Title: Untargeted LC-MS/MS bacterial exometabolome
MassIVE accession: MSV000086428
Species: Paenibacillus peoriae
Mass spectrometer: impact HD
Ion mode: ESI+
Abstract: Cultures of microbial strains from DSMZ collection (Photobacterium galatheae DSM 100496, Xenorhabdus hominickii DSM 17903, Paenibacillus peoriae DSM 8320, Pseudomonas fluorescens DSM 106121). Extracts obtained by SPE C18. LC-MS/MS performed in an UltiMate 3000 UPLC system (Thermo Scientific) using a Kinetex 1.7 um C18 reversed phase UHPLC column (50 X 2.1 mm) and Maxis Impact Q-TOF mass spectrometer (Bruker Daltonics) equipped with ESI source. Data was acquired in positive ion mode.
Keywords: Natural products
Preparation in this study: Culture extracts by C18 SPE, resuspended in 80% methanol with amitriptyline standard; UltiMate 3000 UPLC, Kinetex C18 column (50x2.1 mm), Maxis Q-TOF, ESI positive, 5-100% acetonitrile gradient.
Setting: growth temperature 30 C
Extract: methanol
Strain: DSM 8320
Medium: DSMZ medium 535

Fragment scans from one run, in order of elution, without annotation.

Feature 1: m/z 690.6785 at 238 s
dominant (over 50%): 229.132 428.205
intermediate (15 to 50%): 120.039 195.085 226.094 251.128 269.086 323.156 331.147 380.161 429.208 439.285 461.281 682.352

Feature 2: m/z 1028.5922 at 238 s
dominant (over 50%): 383.218 627.351
intermediate (15 to 50%): 229.132 239.152 384.221 402.229 628.353
minor (up to 15%): 211.154 399.193 408.181 499.289 646.362 790.418 1028.597

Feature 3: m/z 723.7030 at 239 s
dominant (over 50%): 205.091 323.157 527.278
intermediate (15 to 50%): 120.040 212.114 226.096 229.131 269.088 380.160 430.223 485.235 528.280 673.347 682.852

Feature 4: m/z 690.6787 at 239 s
dominant (over 50%): 229.131 428.206
intermediate (15 to 50%): 120.040 212.114 226.095 251.128 269.087 323.155 331.148 380.159 429.209 439.282 485.236 682.352

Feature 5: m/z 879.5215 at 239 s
dominant (over 50%): 473.270
intermediate (15 to 50%): 474.274
minor (up to 15%): 229.132 230.089 254.128 342.167 344.168 360.179 376.210 572.341 583.318 638.344 639.359 876.971

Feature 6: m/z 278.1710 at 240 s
dominant (over 50%): 105.026 117.029 191.056 205.073 218.083 233.109
intermediate (15 to 50%): 91.008 155.052 178.047 179.054 192.063 203.058 204.064 278.169

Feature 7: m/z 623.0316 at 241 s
dominant (over 50%): 540.003 623.033
intermediate (15 to 50%): 475.987 477.983 558.014
minor (up to 15%): 183.120 211.117 331.939 351.948 393.960 413.967 415.962 455.981 541.007

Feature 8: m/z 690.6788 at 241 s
dominant (over 50%): 229.130 428.207
intermediate (15 to 50%): 120.040 226.094 269.087 296.145 323.157 331.147 380.160 395.220 397.154 429.207 439.287
minor (up to 15%): 251.127

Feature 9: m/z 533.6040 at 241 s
dominant (over 50%): 110.028 116.029 227.079 229.131
intermediate (15 to 50%): 70.013 129.063 136.038 169.102 226.130 266.141 326.157 371.678 395.192 526.241

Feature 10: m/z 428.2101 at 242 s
dominant (over 50%): 110.029 217.093 266.105 269.087 380.163 397.156
intermediate (15 to 50%): 70.013 101.026 116.031 183.121 199.078 235.096 302.127 363.164

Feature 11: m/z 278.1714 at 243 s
dominant (over 50%): 91.007 105.026 117.029 191.056 218.083 233.110
intermediate (15 to 50%): 98.931 155.052 179.054 192.062 203.057 204.065 205.075 278.171

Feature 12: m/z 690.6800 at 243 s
dominant (over 50%): 229.131 428.207
intermediate (15 to 50%): 120.041 212.112 217.055 251.128 269.087 323.156 331.147 380.160 429.211 439.289 485.239 673.345

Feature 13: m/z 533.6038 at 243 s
dominant (over 50%): 110.028 116.029 229.131
intermediate (15 to 50%): 70.013 129.063 136.037 155.047 169.101 226.130 227.079 266.143 326.156 395.191 526.240

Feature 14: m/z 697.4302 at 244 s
dominant (over 50%): 473.270
intermediate (15 to 50%): 376.213 474.274
minor (up to 15%): 120.040 197.137 217.108 225.135 245.106 279.152 342.167 360.181 377.214 475.277

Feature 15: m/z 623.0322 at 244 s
dominant (over 50%): 540.004 623.032
intermediate (15 to 50%): 477.983 558.014
minor (up to 15%): 289.925 331.941 351.947 393.961 413.967 415.964 455.982 457.978 475.987 541.006

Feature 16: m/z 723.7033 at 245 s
dominant (over 50%): 205.091 527.278
intermediate (15 to 50%): 120.040 226.094 229.130 269.087 323.158 410.193 430.221 485.236 528.283 673.350 682.353 720.422

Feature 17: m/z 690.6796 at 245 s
dominant (over 50%): 229.130 428.206
intermediate (15 to 50%): 120.041 226.096 251.126 269.086 278.132 323.157 331.146 363.165 429.210 485.236
minor (up to 15%): 195.084 673.341

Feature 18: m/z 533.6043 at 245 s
dominant (over 50%): 110.028 116.029 227.077 229.130
intermediate (15 to 50%): 70.012 129.063 136.037 155.047 169.102 197.099 217.108 226.132 266.140 526.240

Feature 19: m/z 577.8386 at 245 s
dominant (over 50%): 211.118 223.130 229.130 251.129 326.193
intermediate (15 to 50%): 110.028 183.119 185.137 188.113 217.094 245.143 314.155 461.281
minor (up to 15%): 70.013

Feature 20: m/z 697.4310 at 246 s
dominant (over 50%): 473.270
intermediate (15 to 50%): 376.213 474.274
minor (up to 15%): 120.041 195.085 197.137 217.108 225.136 245.105 279.153 360.179 377.216 428.205 475.280

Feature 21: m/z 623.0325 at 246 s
dominant (over 50%): 540.003 623.032
intermediate (15 to 50%): 475.989 477.983 558.013
minor (up to 15%): 229.131 331.937 351.948 393.959 395.956 413.969 415.962 455.982 541.006

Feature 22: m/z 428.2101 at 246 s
dominant (over 50%): 110.028 217.093 269.086 380.160 397.157
intermediate (15 to 50%): 70.013 101.026 183.119 235.093 266.105 296.143 302.130 363.164 380.664

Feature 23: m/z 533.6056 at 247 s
dominant (over 50%): 116.029 229.131
intermediate (15 to 50%): 70.013 110.028 129.064 136.039 155.047 169.102 226.131 227.078 266.141 371.679 395.192 526.237

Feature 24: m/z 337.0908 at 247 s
dominant (over 50%): 110.029
intermediate (15 to 50%): 70.013 84.032 129.063 130.048 147.077 244.143
minor (up to 15%): 111.032 120.040 155.057 217.108 226.131 248.129 266.142

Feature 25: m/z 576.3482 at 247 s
dominant (over 50%): 183.119 211.118 223.131 229.130 251.129 314.155 326.193 576.347
intermediate (15 to 50%): 110.029 217.094 252.131 266.104 363.167 461.284

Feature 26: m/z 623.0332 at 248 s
dominant (over 50%): 540.003 623.032
intermediate (15 to 50%): 393.961 455.981 475.989 477.986 558.014
minor (up to 15%): 229.129 289.926 331.939 351.949 413.968 415.965 541.005

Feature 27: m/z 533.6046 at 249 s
dominant (over 50%): 116.029 227.078 229.131
intermediate (15 to 50%): 70.012 110.029 129.064 136.036 169.102 226.131 245.103 266.143 312.135 326.155 395.193

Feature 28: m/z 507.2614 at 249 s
dominant (over 50%): 110.028 244.143 507.260
intermediate (15 to 50%): 70.011 129.063 147.077 226.131 229.127 312.137 377.182 395.192
minor (up to 15%): 240.107 266.140 380.165

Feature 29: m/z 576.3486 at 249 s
dominant (over 50%): 211.118 223.130 229.130 251.127 326.193 576.352
intermediate (15 to 50%): 110.028 116.029 183.119 185.136 217.094 314.156 363.165 461.279

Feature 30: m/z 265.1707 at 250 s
dominant (over 50%): 165.070 179.088 180.094 181.102 195.120 265.171
intermediate (15 to 50%): 125.068 151.052 151.087 152.095 166.078
minor (up to 15%): 123.052 137.033 196.125

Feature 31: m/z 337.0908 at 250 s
dominant (over 50%): 110.028
intermediate (15 to 50%): 70.013 84.032 129.063 147.078 244.143
minor (up to 15%): 111.031 120.040 130.047 155.059 217.108 248.128 266.142 313.172

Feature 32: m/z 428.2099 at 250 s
dominant (over 50%): 355.251
intermediate (15 to 50%): 70.013 110.028 217.093 235.097 266.106 269.087 356.256 363.165 373.259 380.161 380.662 397.155
minor (up to 15%): 183.121

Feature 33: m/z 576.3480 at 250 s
dominant (over 50%): 183.119 211.118 223.130 251.129
intermediate (15 to 50%): 110.029 116.029 178.103 217.092 229.132 314.155 326.195 363.161 461.278 576.351

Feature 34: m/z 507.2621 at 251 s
dominant (over 50%): 110.029 244.143
intermediate (15 to 50%): 70.012 129.064 217.105 226.129 266.140 395.193 507.263
minor (up to 15%): 116.029 147.077 245.146 371.677 391.221

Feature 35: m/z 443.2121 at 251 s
dominant (over 50%): 110.028 116.029
intermediate (15 to 50%): 70.013 86.049 129.062 155.059 229.130 240.103 245.109 266.142 274.138 371.677 372.181 377.183

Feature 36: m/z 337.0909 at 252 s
dominant (over 50%): 110.029
intermediate (15 to 50%): 70.013 84.032 129.063 130.047 147.078 244.143
minor (up to 15%): 120.040 139.086 155.059 217.108 226.131 249.112 266.142

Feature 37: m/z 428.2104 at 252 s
dominant (over 50%): 70.013 110.029 217.092 269.087 380.161 397.155
intermediate (15 to 50%): 101.027 235.097 266.105 302.128 314.157 355.250 363.163 380.661

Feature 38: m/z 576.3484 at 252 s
dominant (over 50%): 183.119 211.117 223.131 251.129 326.191
intermediate (15 to 50%): 70.013 86.048 110.029 116.029 217.094 229.131 314.156 363.165 461.284

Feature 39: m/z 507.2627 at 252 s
dominant (over 50%): 110.028 244.143
intermediate (15 to 50%): 70.013 84.032 129.064 147.077 226.128 229.131 395.193 507.262
minor (up to 15%): 120.039 217.106 245.144 266.143

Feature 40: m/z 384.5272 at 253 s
dominant (over 50%): 110.029
intermediate (15 to 50%): 70.014 83.996 101.027 155.059 207.098 217.092 235.096 237.101 249.076 259.114 266.104 315.135 363.165

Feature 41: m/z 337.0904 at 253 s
dominant (over 50%): 110.028
intermediate (15 to 50%): 70.013 84.032 120.041 129.064 130.047 147.077 244.144
minor (up to 15%): 111.031 155.059 217.107 248.127 249.110 266.141

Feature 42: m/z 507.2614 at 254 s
dominant (over 50%): 110.029 244.144
intermediate (15 to 50%): 70.013 129.063 147.078 226.131 229.131 266.141 507.260
minor (up to 15%): 116.027 155.060 217.109 248.126 395.194

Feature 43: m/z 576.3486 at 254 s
dominant (over 50%): 211.119 223.131 251.130 326.192 576.347
intermediate (15 to 50%): 70.012 110.029 183.120 217.094 229.131 314.156 461.278
minor (up to 15%): 116.029 244.108

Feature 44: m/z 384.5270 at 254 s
dominant (over 50%): 110.029
intermediate (15 to 50%): 70.014 101.028 155.057 217.095 235.095 259.114 266.106 315.135 363.164
minor (up to 15%): 83.995 84.032 111.033 199.080

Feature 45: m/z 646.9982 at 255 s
dominant (over 50%): 428.207
intermediate (15 to 50%): 110.029 120.040 229.131 266.104 323.157 331.144 337.089 363.165 395.215 419.711 420.211 567.294 616.835

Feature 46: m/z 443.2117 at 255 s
dominant (over 50%): 110.028
intermediate (15 to 50%): 70.013 116.028 129.064 155.056 182.081 266.143 274.133 377.185 395.194
minor (up to 15%): 86.049 249.110 298.138 312.136

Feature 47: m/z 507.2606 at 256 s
dominant (over 50%): 110.029 244.142
intermediate (15 to 50%): 70.013 129.064 226.129 229.131 395.194 507.258
minor (up to 15%): 120.042 147.078 248.130 266.139 371.674 488.276

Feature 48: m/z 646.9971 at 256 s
dominant (over 50%): 120.040 428.206
intermediate (15 to 50%): 110.028 116.030 229.129 266.105 314.153 315.140 323.157 331.146 337.092 419.714 567.296 616.831

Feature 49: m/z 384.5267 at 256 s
dominant (over 50%): 110.028 259.115 266.106
intermediate (15 to 50%): 70.013 83.995 86.049 101.027 155.060 183.118 217.094 235.094 237.102 315.136 363.168

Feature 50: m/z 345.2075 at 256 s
dominant (over 50%): 110.029 223.130 251.128
intermediate (15 to 50%): 70.012 178.104 229.131 244.142
minor (up to 15%): 84.032 86.048 104.989 130.048 147.077 214.104 217.109

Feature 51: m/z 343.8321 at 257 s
dominant (over 50%): 110.028 223.131
intermediate (15 to 50%): 70.013 129.064 214.105 229.131 244.144 251.127
minor (up to 15%): 84.032 120.041 147.077 163.039 178.104 217.106

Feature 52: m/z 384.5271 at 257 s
dominant (over 50%): 110.028 266.105
intermediate (15 to 50%): 70.012 83.996 101.027 155.058 215.112 235.095 249.078 259.113 315.138 363.165
minor (up to 15%): 183.116 217.096

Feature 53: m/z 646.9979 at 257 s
dominant (over 50%): 337.091 428.205
intermediate (15 to 50%): 120.040 226.093 229.130 244.109 266.103 314.156 323.158 331.148 363.168 419.714 429.206 558.290

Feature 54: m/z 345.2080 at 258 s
dominant (over 50%): 110.029 223.130
intermediate (15 to 50%): 70.013 129.063 214.103 217.107 229.132 244.142 251.129
minor (up to 15%): 84.033 130.048 147.076 178.104 183.121

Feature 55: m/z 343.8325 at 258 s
dominant (over 50%): 110.029 223.130 251.128
intermediate (15 to 50%): 70.013 84.033 178.104 214.105 217.107 229.131 244.144
minor (up to 15%): 129.064 147.076 155.053 169.075

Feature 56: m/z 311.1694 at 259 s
dominant (over 50%): 209.090
intermediate (15 to 50%): 153.020 191.078 237.089
minor (up to 15%): 107.005 110.029 111.002 125.020 139.038 149.024 181.091 210.096

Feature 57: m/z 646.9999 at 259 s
dominant (over 50%): 428.205
intermediate (15 to 50%): 70.013 120.040 226.094 230.090 266.104 323.155 331.142 337.091 363.163 419.714 429.209 616.835 628.293

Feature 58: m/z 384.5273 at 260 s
dominant (over 50%): 110.029
intermediate (15 to 50%): 70.013 155.057 183.118 207.098 217.094 235.094 237.103 259.113 266.105 315.137 363.164
minor (up to 15%): 111.032 215.113

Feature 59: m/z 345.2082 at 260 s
dominant (over 50%): 110.028 223.131 251.128
intermediate (15 to 50%): 70.013 178.103 214.103 229.131 244.143
minor (up to 15%): 84.033 120.040 129.065 147.077 217.109 224.133

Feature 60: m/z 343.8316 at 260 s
dominant (over 50%): 110.028 251.129
intermediate (15 to 50%): 70.013 84.032 129.063 163.043 178.103 214.104 223.131 229.131 244.145
minor (up to 15%): 138.030 169.075 217.109

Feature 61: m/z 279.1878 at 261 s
dominant (over 50%): 98.931 165.069 167.085 279.188
intermediate (15 to 50%): 116.945 134.959 151.051 153.068 179.086 193.103 194.107 195.123 209.138 237.137

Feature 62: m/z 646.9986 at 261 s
dominant (over 50%): 337.090 428.208
intermediate (15 to 50%): 120.040 195.083 226.097 229.130 230.091 323.160 331.145 363.162 419.708 429.208 526.263 616.834

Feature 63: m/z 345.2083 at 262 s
dominant (over 50%): 110.029 223.130 251.128
intermediate (15 to 50%): 70.013 129.064 178.103 214.103 229.131 244.145 335.139
minor (up to 15%): 84.032 104.948 147.076 240.108

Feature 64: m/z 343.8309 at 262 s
dominant (over 50%): 110.029
intermediate (15 to 50%): 70.013 214.104 223.131 229.131 244.143 251.131
minor (up to 15%): 84.032 116.030 120.041 138.028 178.102 211.118 217.111

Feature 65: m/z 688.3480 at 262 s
dominant (over 50%): 183.118 211.119 229.130 335.135 363.133 428.206
intermediate (15 to 50%): 120.040 226.094 251.127 268.053 323.156 331.147 336.136 686.401

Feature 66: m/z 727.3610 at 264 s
dominant (over 50%): 374.149 398.230
intermediate (15 to 50%): 120.040 183.119 205.092 211.118 226.096 269.087 278.131 323.156 326.193 402.147 527.276 528.280

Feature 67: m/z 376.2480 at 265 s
dominant (over 50%): 376.248
intermediate (15 to 50%): 209.102 292.184 302.170
minor (up to 15%): 125.032 126.015 208.118 218.104 219.090 275.156 293.170 294.174 303.172 358.238

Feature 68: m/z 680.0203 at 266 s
dominant (over 50%): 398.233
intermediate (15 to 50%): 205.092 226.094 229.131 230.090 278.130 323.155 337.092 399.235 527.280 607.823 616.833 628.297
minor (up to 15%): 266.103

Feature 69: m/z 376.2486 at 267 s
dominant (over 50%): 376.248
intermediate (15 to 50%): 209.101 292.185 302.170
minor (up to 15%): 110.029 125.031 208.118 218.103 274.172 275.157 276.158 293.170 303.173 358.241

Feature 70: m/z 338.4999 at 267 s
dominant (over 50%): 110.029 244.143
intermediate (15 to 50%): 70.012 84.032 129.063 130.047 147.078 217.107
minor (up to 15%): 120.040 155.058 226.104 226.130 245.145 266.140

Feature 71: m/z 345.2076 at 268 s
dominant (over 50%): 110.029 223.130
intermediate (15 to 50%): 70.012 84.033 120.041 147.077 178.104 214.104 229.131 244.145 251.131
minor (up to 15%): 163.044 224.133 234.125

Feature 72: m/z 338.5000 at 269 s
dominant (over 50%): 110.028 244.143
intermediate (15 to 50%): 70.013 84.033 129.064 130.047 147.078 217.108 266.142
minor (up to 15%): 120.040 155.058 226.132 240.105 248.129

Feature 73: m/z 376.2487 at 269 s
dominant (over 50%): 376.249
intermediate (15 to 50%): 209.102 292.185 302.171
minor (up to 15%): 84.032 110.030 125.029 208.118 218.103 275.156 293.172 294.168 303.173 358.238

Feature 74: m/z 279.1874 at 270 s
dominant (over 50%): 195.121 279.188
intermediate (15 to 50%): 98.930 116.945 125.069 151.052 165.070 179.087 180.094 193.103 209.138
minor (up to 15%): 134.958 176.959 194.114

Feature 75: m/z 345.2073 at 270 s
dominant (over 50%): 110.028 223.131 251.128
intermediate (15 to 50%): 70.013 178.106 214.105 224.132 229.131 234.125 244.143
minor (up to 15%): 116.029 129.065 197.078 217.110

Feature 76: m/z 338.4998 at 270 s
dominant (over 50%): 110.029 244.143
intermediate (15 to 50%): 70.012 84.032 120.040 129.063 130.048 147.078 217.108
minor (up to 15%): 155.060 226.104 226.129 248.129 266.141

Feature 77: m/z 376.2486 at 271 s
dominant (over 50%): 376.248
intermediate (15 to 50%): 209.100 292.184 302.171
minor (up to 15%): 110.031 185.060 208.119 218.105 219.088 231.104 244.142 275.156 293.178 303.172

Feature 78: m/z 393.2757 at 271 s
dominant (over 50%): 376.249
intermediate (15 to 50%): 377.249
minor (up to 15%): 110.029 209.099 292.183 293.171 302.170

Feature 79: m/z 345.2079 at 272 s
dominant (over 50%): 110.028 223.132 251.129
intermediate (15 to 50%): 70.012 147.077 169.076 178.102 214.105 229.130 234.123 244.144
minor (up to 15%): 120.040 195.121 217.112

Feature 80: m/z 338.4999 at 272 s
dominant (over 50%): 110.028 244.143
intermediate (15 to 50%): 70.013 84.032 129.064 130.047 147.078 217.108
minor (up to 15%): 120.040 184.078 245.146 248.130 266.141 313.170

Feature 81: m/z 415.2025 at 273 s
dominant (over 50%): 119.045
intermediate (15 to 50%): 107.042 135.042
minor (up to 15%): 70.013 110.029 111.034 116.027 120.049 121.051 133.025 178.106

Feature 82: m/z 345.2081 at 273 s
dominant (over 50%): 110.029 223.132 251.128
intermediate (15 to 50%): 70.012 120.041 178.103 214.103 217.106 229.131 244.141
minor (up to 15%): 104.989 147.077 195.120 252.129

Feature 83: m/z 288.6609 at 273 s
dominant (over 50%): 110.029
intermediate (15 to 50%): 70.014 116.030 178.104 223.131 251.130
minor (up to 15%): 95.014 111.031 138.030 179.103 252.127

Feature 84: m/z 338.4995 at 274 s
dominant (over 50%): 110.028 244.144
intermediate (15 to 50%): 70.013 84.032 129.064 130.048 147.077 266.141
minor (up to 15%): 120.040 155.058 217.107 226.104 248.127 313.171

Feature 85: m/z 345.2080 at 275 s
dominant (over 50%): 110.029 223.130
intermediate (15 to 50%): 70.012 147.079 214.103 229.132 244.142 251.128
minor (up to 15%): 84.033 104.949 116.027 138.030 178.105 234.125

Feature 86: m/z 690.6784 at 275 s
dominant (over 50%): 229.131 428.204
intermediate (15 to 50%): 70.013 120.040 195.088 212.114 251.129 323.155 331.149 429.205 439.283 623.814 632.815 673.338

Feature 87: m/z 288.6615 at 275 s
dominant (over 50%): 110.029 223.131 251.126
intermediate (15 to 50%): 70.013 116.029 178.103
minor (up to 15%): 86.048 120.038 152.910 170.925 186.109 224.131 233.112 252.130

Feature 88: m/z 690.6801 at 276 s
dominant (over 50%): 428.207
intermediate (15 to 50%): 120.040 195.086 229.129 251.130 323.157 331.148 380.159 429.211 439.283 673.341 682.350 682.852 687.404

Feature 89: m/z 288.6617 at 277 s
dominant (over 50%): 110.029 223.131
intermediate (15 to 50%): 70.013 116.029 178.103 251.130
minor (up to 15%): 84.033 86.048 120.038 152.908 179.108 206.107 211.124 224.137

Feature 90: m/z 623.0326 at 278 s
dominant (over 50%): 540.003 623.032
intermediate (15 to 50%): 393.960 475.987 477.984 558.015
minor (up to 15%): 289.926 331.939 351.946 413.966 415.963 455.980 457.978 541.006

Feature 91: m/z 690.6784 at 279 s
dominant (over 50%): 428.204
intermediate (15 to 50%): 104.009 212.113 226.095 229.130 323.153 331.146 365.150 429.210 439.282 485.227
minor (up to 15%): 120.039 251.127 461.285
